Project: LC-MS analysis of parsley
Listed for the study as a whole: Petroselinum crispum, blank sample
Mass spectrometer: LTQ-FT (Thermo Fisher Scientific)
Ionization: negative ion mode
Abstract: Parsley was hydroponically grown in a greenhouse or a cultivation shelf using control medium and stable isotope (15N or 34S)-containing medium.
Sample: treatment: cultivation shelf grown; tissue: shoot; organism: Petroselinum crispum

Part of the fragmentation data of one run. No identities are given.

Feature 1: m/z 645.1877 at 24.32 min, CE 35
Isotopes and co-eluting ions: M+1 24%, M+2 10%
[613.3005, 49]
[603.3279, 99]
[585.2280, 999]
[567.2823, 244]
[535.3036, 21]
[513.2136, 410]
[495.3739, 21]
[471.1522, 29]
[453.2634, 136]
[435.2054, 31]
[381.2867, 25]

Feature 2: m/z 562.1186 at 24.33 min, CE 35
[544.3568, 33]
[408.0878, 40]
[378.2096, 317]
[336.1906, 999]
[305.1296, 65]
[225.0000, 60]
[207.0192, 145]

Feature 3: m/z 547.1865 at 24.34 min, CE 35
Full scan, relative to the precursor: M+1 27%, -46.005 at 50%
[527.0080, 74]
[517.1585, 24]
[503.2468, 207]
[502.5029, 134]
[501.1153, 999]
[487.0693, 50]
[460.0205, 28]
[431.0464, 142]
[426.2884, 54]
[413.2197, 53]
[410.9789, 95]
[403.0069, 130]
[389.3080, 48]
[384.4407, 87]
[319.2331, 60]
[287.0555, 49]
[254.2082, 22]

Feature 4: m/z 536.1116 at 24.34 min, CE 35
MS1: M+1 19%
[518.2256, 884]
[502.2122, 581]
[484.2991, 171]
[470.3106, 999]
[461.3540, 55]
[458.2094, 85]
[452.2487, 363]
[435.2408, 59]
[426.2368, 91]
[407.1831, 311]
[382.8301, 97]
[373.1785, 314]
[341.1016, 256]
[323.1979, 105]
[272.1804, 52]
[254.1632, 173]
[231.1836, 59]
[197.0636, 66]

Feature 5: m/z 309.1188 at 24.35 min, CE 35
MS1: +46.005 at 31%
[291.0620, 487]
[263.1440, 611]
[249.2561, 61]
[227.1499, 107]
[192.9692, 57]
[191.1286, 32]
[178.9444, 149]
[175.0213, 194]
[160.9435, 123]
[148.9671, 50]
[147.0026, 999]
[142.9540, 130]
[132.8376, 43]
[128.9929, 418]
[118.9547, 197]
[115.0443, 35]
[112.9745, 171]
[100.8604, 218]

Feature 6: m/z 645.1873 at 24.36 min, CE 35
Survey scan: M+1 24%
[613.3416, 34]
[603.3079, 80]
[585.2682, 999]
[567.2717, 238]
[553.2744, 30]
[513.2057, 429]
[453.3175, 111]
[435.1710, 28]
[381.1448, 34]

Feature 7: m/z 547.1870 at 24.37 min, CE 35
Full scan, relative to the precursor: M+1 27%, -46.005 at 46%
[529.5287, 64]
[503.3551, 87]
[502.7104, 42]
[501.2277, 999]
[486.9514, 26]
[485.3249, 31]
[475.3802, 50]
[389.2769, 63]
[384.3723, 25]
[381.2565, 46]
[353.3776, 52]
[329.3123, 27]
[320.1081, 26]
[319.0847, 48]
[204.9387, 115]
[157.0489, 23]

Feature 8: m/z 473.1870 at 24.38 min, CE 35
[454.9621, 299]
[453.2715, 59]
[429.5103, 58]
[427.1760, 999]
[410.1736, 70]
[409.0634, 113]
[389.2160, 276]
[383.2071, 84]
[357.1131, 31]
[356.3543, 28]
[344.0605, 42]
[343.2816, 26]
[342.0974, 44]
[341.1354, 103]
[305.0708, 41]
[279.0607, 31]
[269.2092, 69]
[265.1562, 27]

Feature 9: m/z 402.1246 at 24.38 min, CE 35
[384.2539, 665]
[383.1699, 306]
[369.9828, 88]
[367.4438, 77]
[356.8989, 83]
[356.0736, 999]
[340.4113, 62]
[315.0070, 159]
[312.1595, 606]
[303.1094, 125]
[298.0535, 133]
[271.0981, 65]
[269.9632, 106]
[258.2815, 62]
[230.8671, 109]
[222.1323, 235]
[189.0378, 118]
[137.8560, 59]

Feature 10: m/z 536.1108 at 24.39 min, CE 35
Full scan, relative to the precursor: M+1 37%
[518.2192, 722]
[502.1851, 529]
[484.3121, 212]
[470.2387, 999]
[458.1753, 90]
[452.3163, 312]
[440.2007, 82]
[435.2997, 90]
[426.0950, 96]
[407.2838, 209]
[401.1797, 64]
[383.2649, 197]
[373.2394, 344]
[341.2180, 320]
[323.1439, 137]
[319.9508, 90]
[306.1855, 71]
[254.1427, 214]

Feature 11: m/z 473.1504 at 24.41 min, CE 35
[455.1958, 547]
[452.9160, 212]
[437.2731, 111]
[429.2402, 119]
[428.1564, 111]
[427.2106, 999]
[426.0998, 113]
[409.1607, 162]
[389.1664, 691]
[387.1504, 76]
[343.3259, 77]
[341.2698, 251]
[340.3719, 109]
[336.6596, 198]
[306.1808, 103]
[265.1732, 175]
[208.9755, 90]
[133.1022, 83]

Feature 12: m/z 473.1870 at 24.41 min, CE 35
[455.4550, 103]
[454.7607, 210]
[443.4768, 99]
[429.3572, 316]
[428.3663, 63]
[427.2035, 999]
[411.2884, 68]
[409.0795, 160]
[395.3770, 59]
[392.8308, 53]
[389.1958, 330]
[387.1160, 153]
[381.3869, 184]
[357.3918, 72]
[341.1755, 251]
[336.7642, 114]
[265.1140, 196]
[132.8566, 223]

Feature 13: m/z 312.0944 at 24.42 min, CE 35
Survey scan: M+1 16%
[266.0987, 999]
[134.0282, 340]

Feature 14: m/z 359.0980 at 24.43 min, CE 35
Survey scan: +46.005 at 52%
[341.1493, 390]
[315.1938, 79]
[314.1300, 45]
[313.1501, 155]
[312.2823, 101]
[286.9742, 64]
[286.3083, 41]
[267.2013, 41]
[257.2097, 41]
[241.0085, 44]
[237.2205, 49]
[204.9971, 91]
[197.0891, 999]
[178.8996, 222]
[152.8370, 83]
[142.8521, 95]
[118.9930, 287]
[112.9789, 119]

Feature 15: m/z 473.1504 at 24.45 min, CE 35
[455.1149, 299]
[453.2891, 85]
[441.2808, 88]
[429.3641, 122]
[428.4617, 75]
[427.2447, 999]
[426.4383, 170]
[409.1659, 143]
[399.4478, 74]
[392.9166, 100]
[389.3156, 276]
[344.2855, 70]
[343.3692, 74]
[341.3368, 212]
[340.3846, 167]
[308.2871, 83]
[265.0442, 256]
[133.0039, 260]

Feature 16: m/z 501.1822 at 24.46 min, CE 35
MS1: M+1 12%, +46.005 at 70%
[483.1393, 214]
[456.8239, 394]
[455.3431, 999]
[441.3722, 96]
[439.4349, 73]
[435.3352, 81]
[403.3172, 82]
[383.3474, 395]
[379.9792, 93]
[369.3805, 422]
[346.0865, 85]
[339.2953, 525]
[329.1515, 126]
[321.2318, 73]
[228.1989, 77]
[216.9866, 114]
[173.0229, 92]
[161.0161, 316]

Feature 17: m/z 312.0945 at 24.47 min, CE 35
[293.2834, 31]
[267.9947, 37]
[266.0475, 999]
[133.9718, 365]

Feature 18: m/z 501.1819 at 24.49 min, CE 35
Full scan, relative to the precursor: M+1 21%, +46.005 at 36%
[486.7208, 59]
[483.1595, 481]
[482.3989, 71]
[465.2735, 156]
[457.7230, 74]
[457.0036, 594]
[455.1961, 875]
[441.3165, 144]
[400.1854, 151]
[383.3521, 113]
[371.2164, 69]
[369.1137, 285]
[339.2283, 999]
[309.1118, 142]
[247.2479, 68]
[232.8574, 63]
[199.0573, 66]
[161.0666, 333]

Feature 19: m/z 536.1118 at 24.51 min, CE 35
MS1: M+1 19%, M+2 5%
[519.2810, 879]
[518.5954, 405]
[503.2534, 487]
[501.2217, 187]
[485.2398, 241]
[471.3448, 999]
[470.2211, 296]
[462.1281, 128]
[453.3065, 318]
[452.2231, 116]
[436.1898, 121]
[408.2772, 336]
[407.1074, 234]
[384.2783, 120]
[374.2307, 378]
[342.3141, 142]
[341.2259, 165]
[255.2620, 120]

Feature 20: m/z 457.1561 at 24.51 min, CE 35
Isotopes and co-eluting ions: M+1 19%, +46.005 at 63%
[439.3235, 251]
[411.0848, 999]
[397.4605, 135]
[395.4187, 31]
[359.0813, 113]
[353.3101, 97]
[351.2438, 68]
[341.1697, 446]
[339.1441, 71]
[337.2611, 35]
[322.9935, 62]
[313.2113, 99]
[309.1709, 36]
[308.1534, 36]
[294.0215, 27]
[191.0860, 67]
[175.1984, 34]
[157.0686, 31]

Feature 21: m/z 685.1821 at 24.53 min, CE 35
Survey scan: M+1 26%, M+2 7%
[667.1846, 999]
[625.2457, 85]
[581.1636, 144]
[539.1234, 71]
[521.2667, 161]
[363.1205, 49]
[345.1366, 40]
[321.0154, 58]
[303.0378, 51]

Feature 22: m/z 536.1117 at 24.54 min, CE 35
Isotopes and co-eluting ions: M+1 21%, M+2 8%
[519.2028, 999]
[518.0599, 211]
[503.2989, 446]
[502.2057, 113]
[501.1110, 111]
[485.1048, 220]
[471.2610, 958]
[470.3997, 195]
[459.2259, 103]
[453.3569, 265]
[408.1700, 212]
[407.2286, 113]
[384.1998, 132]
[374.2354, 244]
[373.2101, 104]
[342.2515, 193]
[341.1681, 105]
[254.1075, 143]

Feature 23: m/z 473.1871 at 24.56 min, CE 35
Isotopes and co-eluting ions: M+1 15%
[456.3461, 775]
[455.1178, 101]
[444.1099, 94]
[436.0606, 87]
[431.3742, 175]
[430.0238, 216]
[428.1514, 999]
[415.3225, 227]
[411.9286, 96]
[387.2358, 139]
[359.1714, 145]
[326.1117, 86]
[306.1157, 310]
[265.8090, 172]
[224.7980, 84]
[209.8905, 89]
[133.9272, 151]
[133.0041, 131]

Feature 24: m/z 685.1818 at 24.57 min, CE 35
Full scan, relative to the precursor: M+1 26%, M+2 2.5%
[667.1638, 999]
[625.3036, 69]
[581.2340, 129]
[539.1821, 74]
[521.2140, 152]
[363.1523, 23]
[345.1058, 30]
[321.0612, 59]
[303.0891, 53]

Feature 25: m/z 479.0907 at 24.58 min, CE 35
[461.1890, 247]
[460.1376, 41]
[435.2539, 999]
[433.1347, 44]
[417.2685, 57]
[413.1936, 813]
[401.1644, 239]
[395.2906, 132]
[390.1324, 45]
[369.2214, 841]
[357.2253, 239]
[350.2587, 72]
[332.0556, 48]
[323.1323, 59]
[284.1725, 115]
[263.0265, 56]
[231.0834, 53]
[196.9920, 90]

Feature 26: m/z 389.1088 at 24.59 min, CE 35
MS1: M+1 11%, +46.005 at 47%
[371.2786, 122]
[370.1487, 117]
[359.3103, 66]
[345.1430, 102]
[343.2119, 999]
[342.2372, 99]
[329.2003, 63]
[305.1540, 52]
[271.3288, 69]
[268.2468, 78]
[244.0461, 59]
[227.1087, 300]
[226.1945, 49]
[209.0903, 73]
[142.9247, 207]
[118.9653, 248]
[113.0644, 138]
[101.0441, 46]

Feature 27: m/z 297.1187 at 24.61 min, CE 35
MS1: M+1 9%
[251.1863, 999]

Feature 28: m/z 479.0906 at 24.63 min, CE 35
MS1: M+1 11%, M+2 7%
[461.2608, 243]
[460.5253, 58]
[445.2425, 33]
[435.1486, 999]
[417.2324, 54]
[413.1730, 599]
[401.1878, 268]
[395.1320, 101]
[369.1746, 701]
[357.2932, 214]
[351.1966, 50]
[350.0470, 76]
[325.3181, 42]
[323.1690, 47]
[316.0818, 37]
[284.1325, 158]
[231.0644, 33]
[197.0592, 124]

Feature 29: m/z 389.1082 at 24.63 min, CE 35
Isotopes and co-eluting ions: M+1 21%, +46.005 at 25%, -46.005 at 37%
[371.2453, 139]
[344.9493, 224]
[343.2141, 999]
[342.2419, 260]
[341.3048, 220]
[327.0399, 56]
[305.1235, 212]
[300.9352, 82]
[293.1195, 172]
[284.9842, 53]
[273.2288, 72]
[227.2148, 515]
[208.8071, 165]
[154.9914, 77]
[148.8340, 85]
[138.0115, 56]
[119.0262, 355]
[112.9998, 160]

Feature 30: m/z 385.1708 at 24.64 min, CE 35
[339.1864, 999]

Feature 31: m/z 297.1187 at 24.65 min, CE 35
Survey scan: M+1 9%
[251.0867, 999]

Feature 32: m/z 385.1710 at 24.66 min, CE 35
[339.1686, 999]

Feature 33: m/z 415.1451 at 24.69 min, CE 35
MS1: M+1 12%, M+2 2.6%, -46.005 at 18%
[378.8611, 36]
[369.2318, 999]
[339.2377, 97]
[300.2516, 25]

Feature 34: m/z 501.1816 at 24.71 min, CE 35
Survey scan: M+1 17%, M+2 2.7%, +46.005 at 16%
[485.2267, 999]
[484.4279, 314]
[467.2052, 105]
[459.1799, 133]
[457.2799, 768]
[438.8494, 123]
[417.2285, 146]
[413.2910, 132]
[397.2710, 258]
[387.2538, 231]
[383.0578, 182]
[373.1804, 133]
[369.3028, 126]
[327.2647, 182]
[307.1292, 108]
[254.7721, 106]
[246.7824, 87]
[236.8608, 112]

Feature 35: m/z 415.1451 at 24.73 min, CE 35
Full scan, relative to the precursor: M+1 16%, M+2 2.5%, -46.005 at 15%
[397.1092, 999]
[371.0389, 37]
[337.2643, 196]
[330.7773, 879]
[322.9175, 538]
[314.0181, 147]
[313.1764, 86]
[299.2620, 109]
[298.1659, 97]
[265.2863, 146]
[251.2986, 255]
[193.0601, 81]
[178.8041, 297]

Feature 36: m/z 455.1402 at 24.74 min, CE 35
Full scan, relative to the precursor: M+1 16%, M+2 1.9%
[409.2444, 35]
[339.2009, 999]
[333.1173, 28]

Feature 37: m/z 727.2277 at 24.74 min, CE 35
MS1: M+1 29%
[387.0936, 999]
[225.0399, 21]

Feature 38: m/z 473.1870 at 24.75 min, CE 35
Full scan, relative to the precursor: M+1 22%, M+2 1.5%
[456.3969, 787]
[455.4774, 999]
[440.0400, 230]
[430.2458, 573]
[429.3322, 172]
[428.2720, 902]
[427.3582, 262]
[413.1721, 139]
[412.2093, 121]
[409.9721, 289]
[401.1265, 135]
[339.3840, 89]
[306.1990, 738]
[257.0101, 106]
[175.0930, 153]
[143.0763, 109]
[134.0827, 479]
[133.0742, 449]

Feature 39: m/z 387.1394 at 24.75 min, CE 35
[341.1965, 999]
[339.1490, 76]
[297.2160, 26]
[267.0541, 227]
[224.9617, 635]
[197.0522, 229]
[153.0533, 375]
[138.0290, 83]
[122.9603, 41]

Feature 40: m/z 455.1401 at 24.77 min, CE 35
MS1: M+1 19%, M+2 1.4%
[409.1069, 41]
[339.2688, 999]

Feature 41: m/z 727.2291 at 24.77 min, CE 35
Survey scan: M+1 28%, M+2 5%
[387.1404, 999]
[225.0444, 32]

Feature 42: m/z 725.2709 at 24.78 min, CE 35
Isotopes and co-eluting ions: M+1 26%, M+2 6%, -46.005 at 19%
[706.9832, 58]
[705.4008, 999]
[704.4439, 285]
[693.4166, 24]
[688.3148, 49]
[681.5683, 71]
[666.4543, 74]
[627.2712, 64]
[593.3469, 46]
[591.1220, 23]
[589.1780, 40]
[555.2490, 103]
[517.2096, 29]
[464.3721, 71]
[424.9011, 38]
[387.3660, 26]
[383.0982, 47]
[355.2244, 139]

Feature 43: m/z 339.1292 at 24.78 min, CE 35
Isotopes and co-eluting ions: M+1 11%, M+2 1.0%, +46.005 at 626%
[208.1187, 96]
[207.0749, 999]
[161.0029, 68]

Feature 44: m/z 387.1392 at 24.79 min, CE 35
[341.1848, 999]
[340.4185, 151]
[339.2239, 108]
[267.1029, 43]
[224.9981, 135]
[197.0177, 50]
[153.0383, 98]

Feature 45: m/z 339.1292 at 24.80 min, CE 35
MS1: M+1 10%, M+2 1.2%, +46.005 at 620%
[207.0499, 999]
[161.0410, 60]

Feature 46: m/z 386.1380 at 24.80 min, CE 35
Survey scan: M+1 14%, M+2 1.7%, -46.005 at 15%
[340.2284, 999]
[339.1831, 151]

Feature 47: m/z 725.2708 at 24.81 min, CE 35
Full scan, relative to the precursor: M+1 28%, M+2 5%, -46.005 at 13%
[705.4829, 999]
[704.7882, 554]
[695.5808, 70]
[621.5267, 49]
[554.4230, 49]
[385.3879, 146]
[255.3039, 24]
[223.0293, 32]

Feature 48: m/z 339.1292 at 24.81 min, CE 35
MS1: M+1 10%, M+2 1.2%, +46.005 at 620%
[208.1281, 337]
[207.0773, 999]
[162.0541, 25]
[160.9985, 66]

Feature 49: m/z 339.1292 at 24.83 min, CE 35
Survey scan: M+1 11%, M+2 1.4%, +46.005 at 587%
[207.0359, 999]
[161.0263, 79]

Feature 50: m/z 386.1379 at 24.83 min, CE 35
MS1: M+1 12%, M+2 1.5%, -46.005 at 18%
[340.2907, 999]
[339.2015, 95]

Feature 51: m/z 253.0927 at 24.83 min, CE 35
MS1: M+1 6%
[209.1682, 47]
[207.0696, 999]
[193.0287, 31]
[190.9970, 27]
[151.1016, 32]

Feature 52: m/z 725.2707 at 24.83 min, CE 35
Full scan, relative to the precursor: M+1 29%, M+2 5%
[706.9393, 167]
[706.1620, 999]
[705.3506, 340]
[690.2396, 142]
[659.2153, 58]
[654.4471, 216]
[623.4365, 248]
[594.1741, 698]
[593.3362, 219]
[573.7386, 149]
[518.4714, 285]
[446.1578, 326]
[430.2529, 245]
[388.2058, 118]
[385.0774, 162]
[383.1185, 197]
[310.2482, 172]
[306.0963, 69]

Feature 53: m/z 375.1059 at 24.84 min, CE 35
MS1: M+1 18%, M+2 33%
[339.1094, 999]
[220.8660, 82]
[111.0848, 110]

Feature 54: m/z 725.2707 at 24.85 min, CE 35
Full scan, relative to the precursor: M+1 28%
[711.8704, 194]
[708.5345, 80]
[706.2945, 999]
[680.8852, 40]
[680.1230, 214]
[666.4500, 31]
[628.1326, 186]
[594.1469, 80]
[590.7014, 31]
[587.0217, 266]
[578.3729, 150]
[563.3978, 63]
[548.6370, 63]
[449.9842, 38]
[385.9303, 66]
[384.4175, 78]
[289.2189, 20]

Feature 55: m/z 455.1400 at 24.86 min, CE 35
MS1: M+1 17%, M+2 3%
[446.7426, 21]
[340.2044, 999]
[339.1442, 194]
[334.1278, 20]

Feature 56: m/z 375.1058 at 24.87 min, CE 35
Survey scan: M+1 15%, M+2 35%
[339.3342, 999]
[174.0571, 44]

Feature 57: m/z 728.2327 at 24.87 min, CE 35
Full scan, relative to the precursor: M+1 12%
[684.4230, 20]
[596.2429, 41]
[388.2209, 63]
[387.1162, 999]
[267.0524, 26]
[225.1303, 25]

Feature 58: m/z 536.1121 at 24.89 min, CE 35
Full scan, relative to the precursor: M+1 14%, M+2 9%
[518.1760, 831]
[502.2666, 509]
[484.1758, 202]
[470.2293, 999]
[461.1550, 77]
[458.3842, 58]
[452.2886, 346]
[440.2648, 57]
[435.2819, 64]
[407.2754, 245]
[383.2250, 103]
[373.2216, 327]
[341.1466, 268]
[323.1993, 89]
[320.0740, 58]
[272.1539, 55]
[254.0819, 114]
[197.0852, 60]

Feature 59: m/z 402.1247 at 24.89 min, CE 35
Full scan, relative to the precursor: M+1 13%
[384.3275, 999]
[383.3018, 176]
[372.8346, 197]
[359.1590, 534]
[322.1051, 689]
[279.2629, 317]
[242.1816, 167]
[221.1939, 979]
[207.0294, 572]
[206.1207, 137]
[153.9378, 216]

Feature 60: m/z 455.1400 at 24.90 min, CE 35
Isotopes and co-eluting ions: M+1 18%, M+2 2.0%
[428.4280, 37]
[397.0614, 30]
[366.0698, 33]
[340.2340, 999]
[339.1689, 358]
[303.0297, 51]
[237.2630, 24]

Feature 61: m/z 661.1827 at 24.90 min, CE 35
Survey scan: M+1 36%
[643.3052, 286]
[629.2591, 999]
[619.3223, 173]
[611.3880, 34]
[601.3264, 144]
[587.2967, 21]
[585.3871, 448]
[569.4074, 21]
[567.2215, 170]
[535.2994, 28]
[513.2441, 207]
[495.2626, 68]
[471.2214, 673]
[453.2419, 97]
[435.2031, 32]
[411.2970, 43]
[403.1714, 22]
[317.1563, 30]

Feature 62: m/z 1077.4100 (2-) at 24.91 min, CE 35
[1150.8224, 750]
[946.9545, 515]
[473.0931, 333]
[384.3016, 999]

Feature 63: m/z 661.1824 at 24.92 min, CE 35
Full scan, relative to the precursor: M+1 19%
[643.3445, 241]
[629.2597, 999]
[619.3566, 102]
[611.2950, 26]
[601.3432, 143]
[587.3986, 27]
[585.2870, 382]
[569.3102, 25]
[567.3279, 131]
[535.1411, 27]
[513.3406, 186]
[495.3574, 41]
[471.3311, 690]
[453.2105, 54]
[435.1877, 31]
[411.2859, 26]

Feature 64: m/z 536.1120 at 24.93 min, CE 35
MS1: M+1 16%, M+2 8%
[518.1493, 999]
[502.2684, 632]
[484.2841, 222]
[470.1962, 988]
[461.1826, 68]
[458.3008, 59]
[452.2770, 446]
[435.1753, 71]
[426.2883, 135]
[407.1078, 310]
[395.2448, 72]
[383.1649, 202]
[373.1784, 403]
[341.2224, 319]
[323.1844, 130]
[320.0602, 76]
[254.1889, 148]
[197.0582, 74]

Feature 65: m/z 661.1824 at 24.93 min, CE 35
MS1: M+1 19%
[644.3342, 99]
[643.2795, 278]
[630.2740, 365]
[629.2651, 999]
[620.3788, 36]
[619.3215, 118]
[601.2881, 121]
[586.3286, 138]
[585.2722, 374]
[568.2758, 35]
[567.2838, 121]
[514.2496, 44]
[513.2313, 178]
[495.2653, 63]
[472.2527, 158]
[471.2528, 674]
[453.2520, 57]
[411.2134, 52]

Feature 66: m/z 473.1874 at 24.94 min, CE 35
[455.1708, 614]
[453.4247, 119]
[440.2213, 198]
[438.0997, 28]
[435.0391, 46]
[427.2970, 999]
[401.0838, 35]
[393.2369, 80]
[383.2324, 143]
[381.1146, 406]
[371.2422, 217]
[343.3814, 51]
[341.3698, 112]
[340.2534, 22]
[323.0453, 92]
[307.1745, 46]
[221.1310, 37]
[133.1430, 402]

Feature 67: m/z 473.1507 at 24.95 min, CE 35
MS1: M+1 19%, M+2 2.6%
[455.2344, 823]
[453.3315, 66]
[427.4106, 999]
[393.0880, 96]
[391.1142, 73]
[388.8526, 28]
[381.2934, 130]
[358.2744, 28]
[349.3488, 107]
[340.3725, 161]
[339.1912, 60]
[304.3304, 21]
[215.1246, 31]
[205.0414, 77]
[172.9056, 41]
[133.0893, 182]

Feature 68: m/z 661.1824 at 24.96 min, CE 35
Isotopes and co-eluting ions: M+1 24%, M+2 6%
[644.3765, 111]
[643.2538, 243]
[630.3560, 493]
[629.2729, 999]
[620.2665, 49]
[619.3154, 122]
[602.2906, 50]
[601.3060, 124]
[586.2664, 192]
[585.2755, 356]
[568.2257, 63]
[567.2695, 111]
[514.2617, 69]
[513.2238, 224]
[495.2775, 57]
[472.3376, 223]
[471.2874, 710]
[453.2535, 56]

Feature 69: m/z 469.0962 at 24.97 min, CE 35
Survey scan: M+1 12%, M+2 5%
[451.3371, 52]
[422.9637, 999]
[407.3711, 57]
[399.2369, 26]
[385.0424, 814]
[353.4193, 53]
[340.1874, 43]
[339.1219, 243]
[337.0663, 46]
[335.3940, 31]

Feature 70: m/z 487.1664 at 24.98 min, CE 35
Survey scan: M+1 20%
[468.9792, 456]
[440.8286, 102]
[393.0615, 28]
[389.3089, 28]
[339.2088, 999]
[325.1871, 54]
[243.0149, 45]
[222.9327, 46]
[147.0403, 782]

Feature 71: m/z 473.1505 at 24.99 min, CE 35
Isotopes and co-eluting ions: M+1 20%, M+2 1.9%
[455.7107, 139]
[455.0247, 999]
[445.1872, 41]
[442.3879, 26]
[439.2732, 118]
[427.2823, 765]
[401.2152, 30]
[397.0031, 33]
[389.1532, 38]
[383.1777, 20]
[358.1629, 102]
[352.0293, 35]
[341.2395, 111]
[340.1840, 57]
[319.0545, 41]
[165.8540, 24]
[132.9644, 33]

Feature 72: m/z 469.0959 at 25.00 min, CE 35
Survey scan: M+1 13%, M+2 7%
[451.3300, 82]
[423.1099, 999]
[422.3125, 28]
[399.1386, 47]
[385.1204, 930]
[381.3820, 44]
[363.1514, 37]
[355.0469, 33]
[353.0304, 22]
[339.2303, 221]
[335.2164, 30]
[306.1979, 42]
[276.7235, 27]
[252.2054, 112]
[249.8018, 29]
[179.0734, 33]

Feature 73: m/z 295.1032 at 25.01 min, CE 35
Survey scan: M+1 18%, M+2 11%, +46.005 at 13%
[277.1509, 39]
[251.2522, 40]
[249.2090, 407]
[178.9148, 340]
[160.8963, 367]
[148.9336, 151]
[143.0071, 445]
[133.0406, 269]
[130.9276, 281]
[124.9194, 68]
[118.9344, 986]
[115.0896, 21]
[112.9770, 999]
[100.9381, 644]
[99.0853, 31]
[88.9845, 672]
[87.0225, 88]
[84.9632, 25]

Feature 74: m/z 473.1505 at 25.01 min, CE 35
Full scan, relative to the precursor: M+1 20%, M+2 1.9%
[456.1006, 375]
[455.4484, 266]
[454.3144, 46]
[438.4117, 140]
[430.2931, 642]
[428.1573, 999]
[415.1318, 46]
[410.2966, 182]
[402.2222, 85]
[388.3734, 145]
[383.0910, 187]
[358.3245, 106]
[308.0940, 84]
[306.1557, 309]
[279.0974, 138]
[275.1561, 43]
[272.1471, 39]
[259.3250, 42]
